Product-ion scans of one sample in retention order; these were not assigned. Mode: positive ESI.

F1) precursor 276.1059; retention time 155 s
<mass_to_charge>200.086 141.012 201.089 244.075 138.055 185.062 202.100 202.081 144.066 185.002 143.028 126.055 245.079 142.016 157.007 166.990 168.066 232.112</mass_to_charge>
<h>100 20 13 12 9 5 4 3 3 2 2 2 2 2 1 1 1 1</h>

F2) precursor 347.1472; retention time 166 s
<mass_to_charge>136.062 347.144 303.119 132.101 244.143 200.114 137.065 186.101 288.130 227.102</mass_to_charge>
<h>100 95 25 18 6 5 5 4 4 4</h>

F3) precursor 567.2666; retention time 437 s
<mass_to_charge>567.262 403.191 404.199 549.253</mass_to_charge>
<h>100 20 4 3</h>

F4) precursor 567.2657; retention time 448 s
<mass_to_charge>567.263 403.195</mass_to_charge>
<h>100 25</h>

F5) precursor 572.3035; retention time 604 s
<mass_to_charge>528.312 142.086 114.091 213.161 529.313 185.099 127.033 229.156 530.314 186.105 145.043 185.165 214.163</mass_to_charge>
<h>100 67 40 31 29 27 11 9 8 8 6 6 5</h>

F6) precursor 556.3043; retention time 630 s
<mass_to_charge>185.098 512.315 230.096 186.106 494.308 513.319 127.033 435.235 417.218 495.309 510.301 514.309 145.043 511.301 231.100 187.096</mass_to_charge>
<h>100 64 41 40 22 22 19 13 10 8 7 6 6 5 5 5</h>

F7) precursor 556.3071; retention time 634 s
<mass_to_charge>185.099 512.316 186.106 230.096 494.304 513.318 435.230 127.033 417.218 495.305 436.235 290.212 514.321 510.297 187.109 145.043 511.306 184.090</mass_to_charge>
<h>100 79 49 43 42 25 24 24 13 11 8 8 7 6 6 6 5 5</h>

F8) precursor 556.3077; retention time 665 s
<mass_to_charge>185.099 512.315 230.096 186.106 513.321 127.032 494.306 514.317 231.100 435.232 187.104 510.302 145.045 495.309</mass_to_charge>
<h>100 61 45 33 19 9 7 6 5 4 4 4 3 3</h>

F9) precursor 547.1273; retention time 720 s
<mass_to_charge>547.125 328.189 519.128 257.150 154.068 143.027 239.140 238.101 520.126 195.022 277.154 281.004 329.193 475.102 210.999 221.004 220.090</mass_to_charge>
<h>100 3 3 2 2 2 1 1 1 1 1 1 1 1 1 1 1</h>

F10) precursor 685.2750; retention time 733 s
<mass_to_charge>263.118 396.156 307.108 222.092 264.121 453.167 495.225 419.209 302.114 397.158 279.097 320.139 586.203 303.114 308.112 352.102 162.055 412.137 130.066 223.096 270.088 452.182</mass_to_charge>
<h>100 46 38 29 16 14 13 12 11 11 10 10 10 8 7 7 7 7 5 5 4 4</h>

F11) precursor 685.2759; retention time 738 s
<mass_to_charge>263.118 396.156 307.107 222.092 264.122 453.166 419.207 397.159 495.224 302.113 320.140 279.098 586.205 412.139 303.114 308.111 352.102 162.055 270.087 130.065 223.094 452.183</mass_to_charge>
<h>100 46 40 26 16 15 14 14 12 11 10 9 8 8 8 7 6 6 6 5 5 4</h>

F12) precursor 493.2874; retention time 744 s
<mass_to_charge>154.160 213.070 185.165 253.228 144.012 281.223 312.137 155.162 213.161 214.073 254.231 86.096 186.169 215.066 282.226 111.984 313.138 146.007 140.144 145.014</mass_to_charge>
<h>100 70 39 33 18 16 10 10 7 6 6 5 4 3 3 2 1 1 1 1</h>

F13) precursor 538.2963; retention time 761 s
<mass_to_charge>494.306 185.098 495.310 127.032 186.105 417.223 496.309 135.081 145.044 528.796 230.094</mass_to_charge>
<h>100 60 33 28 17 9 7 7 6 5 5</h>

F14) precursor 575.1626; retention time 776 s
<mass_to_charge>575.168 557.157 247.065 110.071 377.085 558.153 445.147 490.079 360.059 530.147 267.062 559.154 221.049 472.158 541.179 332.063 222.033 446.152 573.152 284.088 264.092 204.023</mass_to_charge>
<h>100 9 5 4 4 4 4 3 2 2 2 1 1 1 1 1 1 1 1 1 1 1</h>

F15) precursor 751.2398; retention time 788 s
<mass_to_charge>751.236 575.169 719.212 733.225 734.228 576.170</mass_to_charge>
<h>100 12 8 7 4 4</h>

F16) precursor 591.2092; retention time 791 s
<mass_to_charge>212.085 299.117 531.184 591.206 504.174 444.152 252.081 532.186 300.121 213.087 281.107 573.196 412.112 505.175 544.169 559.181 533.187 401.163 445.156 140.053 347.142 195.059</mass_to_charge>
<h>100 91 39 38 21 16 12 11 11 8 8 7 7 6 5 4 4 4 4 4 3 3</h>

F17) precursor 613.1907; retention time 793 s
<mass_to_charge>613.187 583.175 321.098</mass_to_charge>
<h>100 6 2</h>

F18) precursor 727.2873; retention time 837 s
<mass_to_charge>263.118 396.156 307.107 222.092 264.121 495.177 320.139 302.114 279.098 419.208 495.221 397.158 162.055 303.113 155.033 394.114 454.147 308.111 628.213 270.087 496.178 223.097</mass_to_charge>
<h>100 44 41 30 17 16 14 13 11 10 10 9 9 9 9 7 7 7 6 6 5 4</h>

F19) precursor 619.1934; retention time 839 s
<mass_to_charge>619.191 275.097 539.151 601.185 123.091 551.156 257.085 184.042 110.073 178.044</mass_to_charge>
<h>100 3 2 2 2 1 1 1 1 1</h>

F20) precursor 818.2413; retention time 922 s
<mass_to_charge>774.247 775.249 776.246 281.131 186.106 184.091 127.033 571.138 185.098 589.148 230.097 153.126 715.175 248.151 777.247 143.027 818.241 493.113 282.133 572.137 590.151 168.113</mass_to_charge>
<h>100 36 17 16 14 12 9 6 6 5 5 5 4 4 3 3 3 3 2 2 1 1</h>

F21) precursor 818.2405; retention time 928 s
<mass_to_charge>774.248 775.248 281.130 776.244 186.106 184.091 127.033 230.095 185.098 589.149 153.126 571.136 143.027 715.168 493.113 777.257 248.151</mass_to_charge>
<h>100 42 20 18 18 17 10 9 8 7 7 7 6 5 5 4 4</h>

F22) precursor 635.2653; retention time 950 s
<mass_to_charge>635.262 488.193 552.225 444.204 489.197 553.228 405.157</mass_to_charge>
<h>100 15 9 5 4 2 2</h>

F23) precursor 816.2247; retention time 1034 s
<mass_to_charge>774.247 775.249 571.137 186.106 184.090 589.148 127.033 776.247 221.049 230.096 185.098 281.130 715.175 555.160 572.139 772.231 143.027 590.150 495.130 527.164</mass_to_charge>
<h>100 21 11 10 7 7 6 5 5 4 3 2 2 2 2 2 1 1 1 1</h>

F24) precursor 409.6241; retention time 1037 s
<mass_to_charge>186.106 230.096 127.032 280.123 185.098 154.069 155.027 221.049 223.090 324.112 187.109 231.099 281.127 268.123 188.102 209.049 153.126 156.012 138.001 162.067 325.115 222.055</mass_to_charge>
<h>100 51 45 24 16 15 14 14 11 10 10 6 5 5 4 4 4 4 4 4 3 3</h>

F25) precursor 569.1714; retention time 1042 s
<mass_to_charge>505.169 507.185 506.172 569.168 479.190 508.187 487.159 478.146 420.082 543.188 477.142</mass_to_charge>
<h>100 39 24 23 8 7 7 5 4 3 3</h>

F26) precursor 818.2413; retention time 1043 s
<mass_to_charge>774.247 775.250 186.106 776.248 571.138 230.096 184.091 127.033 589.148 221.049 228.081 185.097 572.137 281.131 555.162 777.245 715.175 590.150 573.132 527.163 143.028 495.131</mass_to_charge>
<h>100 37 19 17 17 16 13 12 8 7 5 5 5 4 4 3 3 2 2 2 2 2</h>

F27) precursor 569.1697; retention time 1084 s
<mass_to_charge>505.169 506.172 569.169 507.173 503.153 551.159 292.114 488.147 487.160 477.139 196.097 478.144</mass_to_charge>
<h>100 29 10 8 8 5 5 4 4 3 3 3</h>

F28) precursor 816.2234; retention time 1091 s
<mass_to_charge>772.231 773.232 186.106 774.230 127.032 281.130 569.121 184.090 491.099 230.095 153.126 570.122 143.028 248.151 185.098 713.158 775.235 587.131 816.220 282.135 222.057 729.151</mass_to_charge>
<h>100 38 20 18 18 17 13 10 7 5 5 4 4 4 4 4 3 3 2 2 2 2</h>

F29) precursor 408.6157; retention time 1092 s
<mass_to_charge>186.106 155.027 127.032 230.096 185.098 223.089 154.069 156.012 138.002 187.107 252.056 188.102 231.100 308.089 153.126 281.130 389.049 143.027 176.128 184.092 224.094 155.073</mass_to_charge>
<h>100 45 45 35 22 21 18 18 14 10 5 5 5 4 4 4 4 4 3 3 3 3</h>

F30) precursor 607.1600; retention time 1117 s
<mass_to_charge>571.137 154.070 572.138 607.159 589.148 493.114 573.133 553.126 590.152 465.117 554.128 494.120 391.065 495.129 477.135 112.020 537.151 155.071 155.028</mass_to_charge>
<h>100 33 29 29 24 20 14 13 9 6 6 5 5 5 5 4 4 4 4</h>

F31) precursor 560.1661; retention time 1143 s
<mass_to_charge>282.091 514.159 212.085 283.092 560.161 515.160 140.053 229.029 413.097 284.087 516.153</mass_to_charge>
<h>100 28 20 12 11 6 6 6 5 4 4</h>

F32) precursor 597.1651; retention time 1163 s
<mass_to_charge>154.069 547.125 519.130 565.137 366.069 548.128 520.133 354.094 167.027 549.123 521.129 223.090 434.130 503.135 236.049 155.072 566.140 493.114 349.043 416.120 112.021 461.143</mass_to_charge>
<h>100 98 92 30 29 24 22 16 12 11 11 10 10 9 9 8 8 7 7 6 6 6</h>

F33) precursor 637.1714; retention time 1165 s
<mass_to_charge>493.115 331.187 329.173 605.142 494.117 465.119 154.069 495.116 475.122 606.144 617.172 332.189 330.175 571.141 618.177 466.126 607.145 491.103 562.135 112.021</mass_to_charge>
<h>100 44 35 26 23 18 14 11 11 10 8 6 6 6 5 5 4 3 3 3</h>

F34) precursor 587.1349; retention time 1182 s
<mass_to_charge>571.135 154.068 569.122 572.136 570.121 553.128 551.110 223.089 541.169 544.121 155.026 537.153</mass_to_charge>
<h>100 24 22 16 15 13 7 7 7 6 6 5</h>

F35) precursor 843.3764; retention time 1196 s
<mass_to_charge>843.372 575.168 576.168 825.372</mass_to_charge>
<h>100 11 2 2</h>

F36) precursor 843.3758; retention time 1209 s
<mass_to_charge>843.372 575.166 841.353 576.173 825.363 826.359 577.169 110.071 557.157 113.096</mass_to_charge>
<h>100 9 3 2 1 1 1 1 1 1</h>

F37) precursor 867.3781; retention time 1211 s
<mass_to_charge>867.372 575.166 576.169 849.366 577.173 865.357 275.199 135.117</mass_to_charge>
<h>100 21 5 3 3 2 2 2</h>

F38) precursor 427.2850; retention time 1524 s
<mass_to_charge>324.327 325.330 427.282 326.332 105.070 122.096 201.128</mass_to_charge>
<h>100 21 19 2 2 1 1</h>

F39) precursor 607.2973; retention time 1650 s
<mass_to_charge>607.293 547.272 548.275 549.278 579.297 575.266</mass_to_charge>
<h>100 32 10 1 1 1</h>

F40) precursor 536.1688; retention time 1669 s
<mass_to_charge>299.061 281.051 149.045 147.066 415.036 167.056 300.061 282.052 416.039 359.029 239.096 276.270 223.063 301.058 221.085 344.978 326.967 341.019 283.048 150.047 417.036 262.253</mass_to_charge>
<h>100 77 44 36 35 27 23 17 13 13 12 12 12 11 11 11 11 9 9 8 7 7</h>

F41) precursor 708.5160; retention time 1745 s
<mass_to_charge>607.392 551.329 663.455 608.395 495.267 552.333 664.458 496.270 609.399 665.463 553.335 439.202</mass_to_charge>
<h>100 86 49 35 34 26 22 8 6 4 3 3</h>

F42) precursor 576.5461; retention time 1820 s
<mass_to_charge>236.238 254.248 237.241 224.238 149.060 107.049 255.254 225.240 335.257 167.071 340.355 264.269</mass_to_charge>
<h>100 16 16 10 4 3 2 2 1 1 1 1</h>

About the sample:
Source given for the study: freshwater phytoplankton environmental sample
Acquired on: impact
Setting: eutrophic fishpond
Material: plankton net biomass from pond surface water
Extract: 75% methanol in water
Method: C18 reversed-phase, ESI positive, Bruker Impact HD QTOF
Project: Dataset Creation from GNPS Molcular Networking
